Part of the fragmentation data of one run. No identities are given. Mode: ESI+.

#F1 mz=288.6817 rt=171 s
M/Z,height
81.0695,94
84.0869,85
87.0999,80
91.0517,108
95.0601,111
98.0537,74
110.0709,999
123.0716,83
132.0763,68
134.0762,65
138.0688,108
144.0412,100
145.0527,65
166.0513,80
172.0762,71
178.1333,569
179.1380,94
181.1047,74
183.1347,74
194.0489,60
196.0607,60
200.0525,65
210.0923,94
223.1531,515
224.1586,120
234.1557,83
251.1518,117
287.1781,85

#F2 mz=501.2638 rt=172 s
M/Z,height
70.0646,204
120.0807,156
127.0828,109
133.0577,150
136.0740,260
155.0804,522
156.0833,92
183.1487,347
204.1383,98
213.0871,412
217.1332,289
230.1131,999
231.1194,174
233.1298,286
240.1660,89
245.1315,238
252.1342,259
261.1248,377
301.1937,116
329.1871,155
337.2221,509
365.2157,223
366.2158,109
387.2045,173
390.1768,89
399.2023,106
408.1929,88
484.3041,89

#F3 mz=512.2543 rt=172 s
M/Z,height
70.0637,264
120.0797,384
136.0745,999
156.1503,123
211.1800,141
216.0983,119
217.1293,546
218.1289,130
233.1303,489
234.1266,159
245.1316,148
251.1376,145
252.1225,217
261.1178,170
272.1288,156
282.1133,148
300.0547,119
309.1544,264
326.1364,123
359.2087,409
381.6855,127
394.2265,210
402.1614,123
430.1880,145
456.2519,134
463.1808,134
500.2439,185
502.2627,297

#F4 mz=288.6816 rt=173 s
M/Z,height
70.0655,58
83.0557,42
86.0917,62
93.0482,57
110.0717,999
111.0741,154
116.0749,83
120.0849,69
121.0297,53
122.0697,53
126.0881,110
143.1019,69
152.9491,50
155.0849,46
171.0411,58
178.1343,384
179.1380,110
181.1099,64
183.1607,55
206.1293,50
223.1556,362
224.1616,129
229.1601,44
234.1266,65
251.1485,141
255.1170,58
264.2066,48
270.0718,48

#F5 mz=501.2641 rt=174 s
M/Z,height
70.0671,114
120.0853,150
136.0729,271
155.0815,354
156.0831,96
183.1467,337
188.1146,76
204.1446,78
213.0847,521
217.1327,317
229.1091,79
230.1132,999
231.1151,151
233.1270,183
245.1268,96
246.1339,99
250.1628,107
252.1350,209
261.1276,145
269.1631,186
301.1899,225
318.1472,83
329.1874,102
337.2261,374
338.2232,118
365.2177,212
387.2043,83
476.2487,82

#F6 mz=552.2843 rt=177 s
M/Z,height
126.0521,96
127.0805,104
151.0785,82
155.0767,164
170.0254,85
177.0615,110
183.1405,107
194.0879,88
195.0711,167
211.1450,145
229.1548,421
261.1115,90
268.1265,104
291.1231,85
296.1384,148
297.1310,137
310.1633,85
337.2098,129
342.1451,153
343.1467,99
364.1329,90
380.2410,99
402.2010,82
439.1953,999
440.1927,241
484.2941,88
495.2588,90
542.2206,118

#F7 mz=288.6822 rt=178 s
M/Z,height
70.0655,54
84.0634,34
86.0961,51
95.0601,107
109.0630,31
110.0716,999
111.0740,74
112.0742,54
116.0709,105
156.0625,40
158.0595,37
159.0667,32
171.0659,39
178.1343,361
179.1329,66
183.1518,30
184.8811,38
195.1246,33
206.1258,75
223.1555,449
224.1555,57
251.1553,74
252.1558,77
270.1343,34
271.1873,46
272.1284,31
277.3263,34
286.1811,39

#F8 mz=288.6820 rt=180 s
M/Z,height
81.0753,39
83.0584,38
86.0990,63
95.0602,116
110.0715,999
114.9514,42
116.0723,224
117.0727,70
121.0437,34
136.0838,45
147.9302,30
153.0989,40
164.0778,44
168.0946,36
178.1344,602
179.1384,85
184.0762,35
194.1431,31
202.1101,52
206.1276,44
207.1463,65
223.1558,271
224.1600,123
250.1425,34
251.1524,179
252.1496,55
261.1383,30
276.1602,31

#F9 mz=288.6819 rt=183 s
M/Z,height
70.0702,164
81.0466,40
86.0978,44
87.0999,51
93.0460,72
95.0602,192
110.0719,999
116.0720,79
121.0367,76
138.0672,93
146.0755,51
149.1109,41
159.0652,100
162.0512,59
178.1329,810
179.1386,100
183.0658,43
183.1434,48
194.1289,44
206.0286,43
206.1265,106
207.0821,46
215.1016,41
223.1564,640
224.1553,64
233.1425,52
251.1510,134
270.1870,44

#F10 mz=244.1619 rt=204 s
M/Z,height
116.0472,175
120.0777,160
149.0639,233
158.0674,233
159.0715,955
160.0771,139
162.0696,212
172.0772,999
173.0828,146
175.0608,197
183.0740,168
184.1053,263
186.0801,102
188.0665,168
210.0888,233
212.1015,270
213.1145,160
219.0265,175
242.1531,350

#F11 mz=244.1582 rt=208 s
M/Z,height
92.0640,179
147.0631,325
159.0683,999
160.0618,276
162.0510,276
172.0804,374
174.0466,260
175.0602,438
177.0700,195
183.0742,179
184.0693,641
185.0773,422
188.0845,260
196.0784,244
200.0793,162
210.0798,114
211.0946,211
212.1087,260
216.1028,219
242.1485,398

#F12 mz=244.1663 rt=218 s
M/Z,height
91.0515,93
120.0567,96
146.0598,227
147.0784,80
158.0631,183
159.0670,832
160.0706,166
162.0611,147
168.0834,186
172.0744,999
173.0769,179
174.0548,77
175.0639,138
183.0654,118
184.0706,189
185.0803,291
186.0624,61
189.0819,64
199.0616,99
203.1291,61
212.0922,96
242.1517,282

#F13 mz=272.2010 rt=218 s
M/Z,height
107.0884,33
120.0427,49
131.0744,39
132.0541,46
141.0048,52
144.0715,46
147.0629,44
148.0695,44
158.0631,44
159.0643,194
160.0714,96
168.0730,65
169.0836,52
172.0734,199
173.0891,33
174.0296,46
174.0839,44
175.0674,85
179.0771,39
184.0730,311
185.0829,75
186.0893,68
188.0665,88
213.1145,36
268.0115,55
269.0038,50
270.1860,200
272.1992,999

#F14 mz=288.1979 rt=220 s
M/Z,height
118.0607,116
120.0427,71
144.0791,96
146.0597,89
147.0706,71
154.0622,68
158.0637,106
159.0659,354
160.0707,126
162.0790,106
171.0740,101
172.0727,212
173.0723,114
175.0605,240
184.0752,316
186.0564,121
188.1189,83
196.0692,76
198.0892,215
199.0987,91
200.0701,104
213.1424,109
254.1567,78
270.1837,197
271.1874,152
272.1911,73
286.1790,470
288.1948,999

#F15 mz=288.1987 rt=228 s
M/Z,height
77.0407,97
143.1015,104
146.0765,237
147.0707,130
158.0622,217
159.0683,876
160.0733,260
162.0527,237
172.0752,383
173.0785,195
174.0549,260
175.0616,389
176.0696,298
183.0685,130
184.0753,318
188.0726,246
189.0852,172
198.0907,726
199.0971,444
201.0833,136
202.1026,191
240.1361,195
247.1203,198
255.1673,107
268.1711,165
270.1861,392
286.1785,781
288.1968,999

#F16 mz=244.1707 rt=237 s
M/Z,height
92.0639,20
120.0498,16
130.0653,22
131.0818,12
145.0505,25
146.0656,49
147.0642,31
158.0649,12
159.0675,459
160.0728,86
161.0625,27
168.0817,60
172.0714,147
173.0794,46
175.0636,63
183.0741,18
184.0747,277
185.0807,343
186.0765,13
188.0690,27
198.0867,41
199.1118,18
208.8558,12
214.1394,13
230.1154,14
233.0740,12
242.1511,216
244.1693,999

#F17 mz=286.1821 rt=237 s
M/Z,height
118.0677,62
146.0599,143
156.0783,83
158.0609,267
159.0671,334
160.0724,60
162.0525,159
172.0753,64
173.1002,72
174.0602,125
175.0594,357
176.0571,62
183.0710,146
184.0736,238
185.0817,240
186.0613,178
187.0597,71
188.0753,162
196.0944,67
198.0896,478
199.0946,148
201.0722,106
212.1024,145
226.1192,155
270.1865,101
284.0967,64
284.1909,94
286.1801,999

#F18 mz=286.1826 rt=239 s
M/Z,height
130.0667,68
145.0556,78
146.0582,93
147.0629,64
155.0765,72
156.0730,71
158.0582,240
159.0690,428
160.0688,89
171.0766,78
172.0762,156
173.0807,64
174.0521,62
175.0630,210
183.0665,150
183.9756,53
184.0747,350
185.0828,192
186.0878,142
188.0642,114
189.0731,69
198.0895,422
201.0846,83
212.1150,58
240.1319,51
268.1681,49
270.1853,93
286.1806,999

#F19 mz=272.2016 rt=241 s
M/Z,height
116.0678,17
130.0621,18
133.0816,17
145.0598,32
146.0521,23
147.0707,19
156.0832,17
158.0594,25
159.0669,359
160.0719,65
161.0463,17
168.0765,77
172.0760,310
173.0797,47
175.0608,41
179.0602,16
184.0761,386
185.0828,231
186.0865,61
187.0889,17
196.1229,16
198.0887,26
200.1033,17
210.9983,17
212.1332,14
214.1144,23
270.1851,384
272.1993,999

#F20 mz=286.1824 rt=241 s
M/Z,height
134.0760,57
146.0623,202
156.0783,93
158.0623,271
159.0667,559
160.0748,185
162.0570,177
172.0704,154
174.0497,54
175.0619,243
176.0678,169
182.1008,80
183.0607,151
184.0736,397
185.0817,136
186.0562,110
187.0986,57
188.0805,75
198.0920,580
199.0948,87
212.1029,174
219.1020,62
224.1024,62
240.1353,267
254.1603,67
268.1697,164
284.1886,77
286.1784,999

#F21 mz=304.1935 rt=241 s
M/Z,height
128.0492,55
132.0468,83
145.0755,58
158.0599,225
159.0697,167
160.0714,124
162.0520,136
171.0606,50
172.0676,41
174.0442,52
175.0579,107
176.0705,86
184.0746,330
185.0701,43
186.0599,165
188.0721,89
198.0937,199
199.0887,46
202.0858,50
204.0659,50
212.1109,70
226.1230,78
268.1786,57
286.1790,999
287.1839,352
288.1831,72
302.1666,84
304.1899,75

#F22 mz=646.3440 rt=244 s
M/Z,height
241.1024,75
258.1599,45
260.1657,999
261.1668,115
262.1695,61
309.7149,61
320.1210,45
346.9716,63
557.2708,52

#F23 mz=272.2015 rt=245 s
M/Z,height
138.1137,10
144.0718,13
146.0601,26
156.0786,16
158.0641,16
159.0679,286
160.0738,47
161.0708,11
162.0546,17
166.0678,20
168.0807,47
171.0660,13
172.0751,170
173.0798,52
174.0888,15
175.0625,29
183.0657,11
184.0762,313
185.0844,119
186.0896,55
188.0783,23
197.0867,13
198.0879,28
199.0927,10
200.1064,22
212.1054,17
270.1856,335
272.2017,999

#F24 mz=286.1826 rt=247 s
M/Z,height
130.0671,69
146.0598,108
147.0667,72
156.0741,53
158.0601,157
159.0680,314
162.0560,108
172.0768,146
173.0723,51
175.0629,185
176.0693,77
180.0765,49
183.0686,100
184.0739,415
185.0846,60
186.0857,165
188.0710,118
196.0782,55
197.0881,121
198.0910,491
199.0932,76
200.0661,69
202.0857,81
212.1073,98
228.1436,56
240.1431,70
284.2007,90
286.1807,999

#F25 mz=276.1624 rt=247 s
M/Z,height
104.0498,49
120.0427,106
146.0719,109
147.0629,151
159.0640,143
160.0633,126
162.0531,203
172.0759,210
175.0600,752
176.0721,220
177.0423,52
186.0962,77
187.1062,59
188.0757,240
190.0823,64
212.1572,57
213.1424,141
215.1291,77
227.1949,79
231.1220,89
256.1912,84
258.1478,67
259.1536,47
273.1930,57
273.2859,49
273.9819,49
274.1832,999
276.1641,509

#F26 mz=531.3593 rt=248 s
M/Z,height
126.0663,93
146.0521,41
159.0626,50
172.0843,41
185.0889,56
185.8354,45
192.0824,83
196.8734,39
211.1279,47
217.1251,43
235.1609,39
260.1659,749
261.1684,147
270.1875,522
271.1884,283
272.2003,999
273.0631,41
273.1933,116
274.1814,89
319.9378,54
326.9994,45
360.3960,66
387.0948,76
389.6574,39
487.0468,45
488.1165,41
520.3306,45

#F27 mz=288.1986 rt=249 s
M/Z,height
144.0452,45
146.0608,37
156.0788,36
158.0572,50
159.0694,298
160.0727,109
162.0518,174
172.0762,112
174.0591,47
175.0613,143
176.0727,44
183.0682,44
184.0752,177
185.0818,69
186.0746,32
188.0712,47
189.0750,45
198.0895,227
199.0897,49
200.0688,43
202.0826,64
212.1076,68
226.1171,36
244.1336,25
268.1744,35
270.1803,26
286.1814,334
288.1954,999

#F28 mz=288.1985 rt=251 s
M/Z,height
130.0642,20
145.0547,28
146.0583,57
147.0666,31
158.0619,76
159.0685,330
160.0719,51
162.0532,107
163.0590,30
170.0713,23
172.0760,101
173.0770,24
174.0542,27
175.0626,167
176.0675,21
183.0670,55
184.0752,114
185.0857,25
186.0611,142
188.0699,88
196.0788,22
198.0904,248
199.0950,51
202.0883,55
212.1066,30
270.1844,37
286.1786,298
288.1956,999

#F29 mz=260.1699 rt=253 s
M/Z,height
146.0613,76
147.0683,102
175.0643,608
176.0670,65
186.0563,13
188.0718,91
189.0771,28
260.1677,999

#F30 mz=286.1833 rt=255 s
M/Z,height
132.0425,53
144.0486,37
146.0592,90
147.0663,59
156.0773,80
158.0600,141
159.0672,408
160.0759,122
162.0557,214
171.0701,41
172.0776,208
175.0634,279
176.0669,140
183.0659,284
184.0737,504
185.0792,142
186.0656,86
188.0734,82
189.0744,61
198.0901,521
199.0921,94
200.0926,74
212.1092,69
226.1208,44
227.1216,39
240.1418,59
284.1979,108
286.1792,999

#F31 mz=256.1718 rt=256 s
M/Z,height
94.0683,62
97.1091,48
118.0640,64
129.0682,43
130.0694,43
133.0521,68
146.0597,180
147.0629,298
159.0688,393
168.0839,81
169.0791,126
170.0585,43
172.0743,271
174.0514,43
174.9642,60
175.0622,356
183.0740,48
184.0786,248
185.0837,217
186.0578,999
187.0627,48
188.0695,285
200.0702,93
201.0741,101
202.0802,48
228.1375,52

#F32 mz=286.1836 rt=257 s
M/Z,height
130.0665,56
132.0473,36
146.0600,145
147.0673,48
156.0816,57
158.0601,175
159.0668,438
160.0733,55
162.0542,182
172.0756,257
173.0805,43
174.0534,58
175.0606,274
176.0719,57
183.0669,206
184.0751,437
185.0832,105
186.0713,41
188.0734,61
196.0747,36
198.0907,541
199.0944,98
212.1060,104
213.1103,38
226.1215,52
240.1381,45
268.1653,42
286.1801,999

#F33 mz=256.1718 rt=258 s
M/Z,height
130.0623,86
134.1204,86
145.0526,74
146.0571,210
147.0654,146
158.0595,108
159.0698,999
160.0739,65
162.0510,65
172.0771,440
173.0787,84
174.0531,108
175.0614,425
175.9723,65
176.0875,67
184.0741,306
185.0808,146
186.0550,930
187.0533,69
188.0725,349
195.0178,65
200.0681,134
201.0789,136
202.0835,88
214.1116,67
234.9365,129
252.9426,74
256.1700,225

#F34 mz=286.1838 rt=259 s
M/Z,height
130.0661,35
146.0597,112
147.0654,37
156.0788,41
158.0568,116
159.0677,390
160.0724,55
162.0546,179
171.0717,36
172.0751,209
173.0769,32
174.0533,54
175.0620,190
176.0691,102
183.0693,159
184.0747,387
185.0814,123
186.0712,37
188.0722,79
198.0911,443
199.0954,82
200.0709,42
202.0860,76
212.1057,121
226.1235,74
240.1385,76
284.2003,60
286.1811,999

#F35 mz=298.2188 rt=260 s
M/Z,height
130.0696,91
155.0689,107
159.0671,731
160.0704,111
172.0731,999
173.0810,161
174.0888,116
175.0573,318
176.0707,149
184.0761,355
185.0867,83
186.0879,136
187.0543,95
195.9894,83
200.1089,74
202.0861,124
210.0935,235
219.8483,116
228.7930,149
235.0832,107
241.1300,83
257.2081,103
296.2049,297

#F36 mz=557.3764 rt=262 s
M/Z,height
186.0965,62
198.1008,40
200.0614,44
200.1516,45
270.1826,999
271.1845,206
271.8722,25
272.0298,25
272.2018,704
273.2056,360
274.1882,114
284.2037,98
285.2106,55
286.1810,774
287.1819,227
288.1928,464
289.1964,78
293.1169,85
296.2024,89
298.2104,42
299.2197,51
437.2429,64
496.2482,44

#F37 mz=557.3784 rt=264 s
M/Z,height
132.0530,44
160.0691,41
172.0760,31
184.0759,70
185.0891,30
198.0917,58
240.1232,31
253.2974,37
260.1638,47
268.7531,35
270.1861,819
271.1873,298
272.2010,999
273.2065,68
274.1826,68
275.1544,30
284.2041,92
285.1710,54
286.1794,881
287.1847,288
288.1949,209
289.2012,101
290.1884,37
298.2093,58
300.2010,109
345.1331,35
371.1479,28
425.7632,45

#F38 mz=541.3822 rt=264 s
M/Z,height
145.0448,20
185.0832,52
199.0977,21
270.1847,999
271.1898,292
272.2019,668
273.2108,96
274.1790,42
284.1966,32
286.1784,31
321.0106,23
394.9855,25
424.4752,27

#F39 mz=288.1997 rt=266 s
M/Z,height
130.0634,37
146.0614,27
147.0649,29
156.0787,22
158.0608,94
159.0679,363
160.0714,65
162.0551,102
163.0595,19
172.0753,125
173.0785,22
174.0565,29
175.0629,153
176.0687,35
183.0683,61
184.0742,170
185.0811,72
186.0848,104
188.0695,65
198.0902,164
199.0949,44
202.0881,28
212.1039,20
214.1185,21
240.1386,27
270.1840,19
286.1800,277
288.1972,999

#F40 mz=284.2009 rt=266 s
M/Z,height
144.0392,53
145.0496,53
146.0588,183
156.0804,77
158.0599,336
159.0681,382
160.0743,149
162.0552,132
168.0755,48
172.0758,351
174.0542,99
175.0631,257
176.0689,113
183.0677,169
184.0746,999
185.0829,225
186.0565,480
188.0685,120
197.0809,44
198.0902,911
199.0947,113
202.0868,104
212.1034,159
226.1242,117
240.1376,127
268.1695,61
269.1730,43
284.2011,140

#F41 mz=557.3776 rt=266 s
M/Z,height
118.1023,28
159.0626,62
162.0427,22
163.0504,26
172.0721,27
175.0569,25
185.0851,23
216.1025,29
230.1153,23
245.1368,23
260.1498,29
268.1576,27
270.1840,999
271.1883,143
272.2012,691
273.2053,143
274.1873,27
284.1966,105
286.1803,532
287.1855,161
288.1976,405
289.1963,119
290.1991,22
293.1710,29
300.2416,21
312.9307,23
360.2024,24
375.1493,21

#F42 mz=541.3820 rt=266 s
M/Z,height
130.0548,21
185.0866,55
258.1490,21
270.1845,999
271.1871,189
272.2013,919
273.2071,57
284.2040,23
286.1922,76
288.2017,55
326.2276,21
410.2684,25
419.1648,25
424.4749,26
429.9291,25

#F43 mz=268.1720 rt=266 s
M/Z,height
130.0653,21
158.0603,36
159.0677,304
160.0710,26
168.0800,115
170.0611,29
172.0766,205
173.0842,26
183.0665,31
184.0756,999
185.0832,508
186.0900,150
198.0891,124

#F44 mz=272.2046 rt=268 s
M/Z,height
130.0630,15
158.0584,24
159.0685,401
160.0717,59
161.0739,8
168.0794,33
172.0755,210
173.0805,50
175.0627,30
184.0747,275
185.0814,139
186.0885,62
187.0945,13
188.0715,9
198.0908,19
199.0956,13
270.1858,390
272.2012,999

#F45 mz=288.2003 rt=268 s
M/Z,height
130.0657,10
144.0428,22
146.0579,27
147.0675,23
156.0787,14
158.0608,41
159.0674,295
160.0720,53
162.0549,77
171.0651,10
172.0739,89
173.0817,19
174.0554,10
175.0619,111
176.0666,31
183.0694,29
184.0740,96
185.0796,42
186.0867,102
188.0723,36
198.0901,119
199.0955,22
200.1028,19
202.0856,24
212.1061,13
270.1835,25
286.1812,222
288.1968,999

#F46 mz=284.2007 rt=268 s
M/Z,height
130.0661,51
146.0594,176
156.0822,52
158.0572,180
159.0691,420
160.0726,131
162.0557,190
168.0766,60
171.0659,95
172.0747,305
173.0853,53
174.0563,137
175.0624,343
183.0648,206
184.0755,999
185.0813,251
186.0574,422
188.0677,269
196.0771,56
198.0896,829
199.0929,138
202.0818,68
211.0999,38
212.1068,134
226.1217,173
240.1416,121
268.1658,38
284.1982,228

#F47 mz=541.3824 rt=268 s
M/Z,height
159.0657,36
185.0712,69
186.0984,22
260.1702,32
269.1575,30
270.1868,999
271.1887,278
272.1987,959
273.2036,256
274.1756,58
284.1963,52
286.1763,59
286.7130,24
288.1935,23
331.1385,25
355.1030,24
523.2567,21

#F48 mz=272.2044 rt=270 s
M/Z,height
130.0666,9
146.0582,10
147.0704,9
158.0586,11
159.0683,250
160.0722,35
168.0812,22
172.0756,185
173.0813,41
175.0638,40
184.0753,219
185.0826,124
186.0878,55
187.0921,8
188.0684,10
198.0904,17
199.0972,10
270.1859,338
272.2020,999

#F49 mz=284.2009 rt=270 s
M/Z,height
130.0667,89
144.0436,72
145.0514,55
146.0616,202
156.0795,57
158.0622,133
159.0675,642
160.0729,110
162.0546,201
172.0767,265
173.0780,78
174.0575,90
175.0624,324
176.0706,118
183.0701,258
184.0751,841
185.0806,186
186.0572,350
188.0698,190
198.0912,999
199.0957,210
202.0847,122
210.0941,54
212.1069,172
226.1228,91
240.1371,180
268.1638,86
284.1993,184

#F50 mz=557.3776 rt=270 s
M/Z,height
69.0740,33
159.0707,25
162.0509,25
174.0465,24
175.0570,45
184.0759,23
185.0794,71
221.0689,32
270.1868,860
271.1934,165
272.1991,999
273.1994,185
274.1792,46
277.0927,29
282.1588,31
284.1963,97
286.1769,824
287.1830,162
288.1968,732
289.2010,69
290.1884,27
298.2209,38
299.2265,23
367.3265,32
378.0564,27
397.1673,34
427.4351,24
463.2347,34

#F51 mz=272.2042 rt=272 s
M/Z,height
130.0651,11
146.0602,13
158.0602,15
159.0686,366
160.0727,38
168.0800,30
172.0757,204
173.0795,38
175.0621,43
184.0755,323
185.0818,145
186.0884,70
188.0718,15
198.0913,35
270.1855,373
272.2015,999

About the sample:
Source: Pseudomonas aeruginosa
MS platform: microTOF LC
Study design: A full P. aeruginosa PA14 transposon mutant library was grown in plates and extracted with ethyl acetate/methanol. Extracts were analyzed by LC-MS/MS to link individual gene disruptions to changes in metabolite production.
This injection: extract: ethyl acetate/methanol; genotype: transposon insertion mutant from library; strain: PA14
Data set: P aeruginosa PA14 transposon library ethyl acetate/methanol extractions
